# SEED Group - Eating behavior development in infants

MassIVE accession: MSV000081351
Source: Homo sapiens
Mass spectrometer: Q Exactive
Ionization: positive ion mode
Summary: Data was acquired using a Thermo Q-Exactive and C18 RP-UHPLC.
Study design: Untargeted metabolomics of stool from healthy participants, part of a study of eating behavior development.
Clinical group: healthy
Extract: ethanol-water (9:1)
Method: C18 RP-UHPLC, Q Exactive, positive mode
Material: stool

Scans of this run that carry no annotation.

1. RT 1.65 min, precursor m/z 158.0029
60-100%: 125.0025
25-60%: 97.0076 106.9919
5-25%: 78.9972
0-5%: 158.0030

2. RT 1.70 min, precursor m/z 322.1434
60-100%: 322.1446
25-60%: 263.1355 303.1407
5-25%: 193.0653 252.9113 261.1308 262.1340 264.1396 304.1442
0-5%: 207.0449 304.1746

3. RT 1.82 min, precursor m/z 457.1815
60-100%: 439.1686 457.1812
25-60%: 331.1725 411.1396
5-25%: 287.1458 381.2243
0-5%: 132.9969 146.9224 221.8139 226.2389 243.1232 367.1134

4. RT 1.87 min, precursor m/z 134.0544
60-100%: 84.9598
5-25%: 56.9653 79.0181 88.0231 92.9497 97.0076 102.9703 120.9809 125.0024
0-5%: 78.9974 91.0229 97.9914 106.9922 110.9599 113.9637 125.9863 131.9745

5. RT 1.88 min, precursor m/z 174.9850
60-100%: 125.0025 174.9850
25-60%: 106.9920
5-25%: 84.9598 92.9497 97.0077 154.9572 156.9742 158.0029 163.9627 172.9678
0-5%: 56.9653 78.9972 87.0441 102.9702 132.9029 146.0417 148.0184 161.9578 166.0291

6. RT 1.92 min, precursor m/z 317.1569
60-100%: 259.1150 317.1561
25-60%: 294.9181
5-25%: 87.0442 299.1010
0-5%: 84.9597 102.0910 149.0595 150.0632 175.0963 248.9407 257.9673 260.1176 304.8997 312.9290

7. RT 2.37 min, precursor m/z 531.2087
60-100%: 437.2358
5-25%: 393.2093 438.2390 467.2464 531.2084

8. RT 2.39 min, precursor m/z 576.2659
60-100%: 437.2358
25-60%: 531.2090
5-25%: 438.2390 467.2480 532.2101
0-5%: 497.4686

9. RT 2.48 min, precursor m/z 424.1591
60-100%: 424.1601
25-60%: 233.0703 321.1216
5-25%: 163.0281 177.0434 189.0434 207.0546 221.0696 234.0738 247.0848 251.0800 277.0953 291.1116 322.1251 365.1575
0-5%: 119.0015 133.0185 135.0231 145.0169 181.0399 203.0587 252.0832 259.0847 265.0953 278.0986 291.0657 335.1377 366.1514

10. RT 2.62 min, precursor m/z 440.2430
60-100%: 440.2445
25-60%: 193.0650
5-25%: 123.0231 149.0389 263.1066
0-5%: 121.0075 131.0282 137.0389 147.0232 194.0684 219.0808 227.1040 264.1101 307.1325

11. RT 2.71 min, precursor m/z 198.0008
60-100%: 174.9850
25-60%: 198.0009
5-25%: 125.0025 156.9743 175.0274
0-5%: 56.9652 84.9598 106.9919 158.0029 175.9841 176.0132 179.9902 193.0383

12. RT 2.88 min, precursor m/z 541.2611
60-100%: 541.2650
5-25%: 482.2652 483.2675
0-5%: 123.0232 149.0390 193.0652 207.0540 233.0707 251.0799 277.0923 365.1421 481.2607 484.2696 485.3056
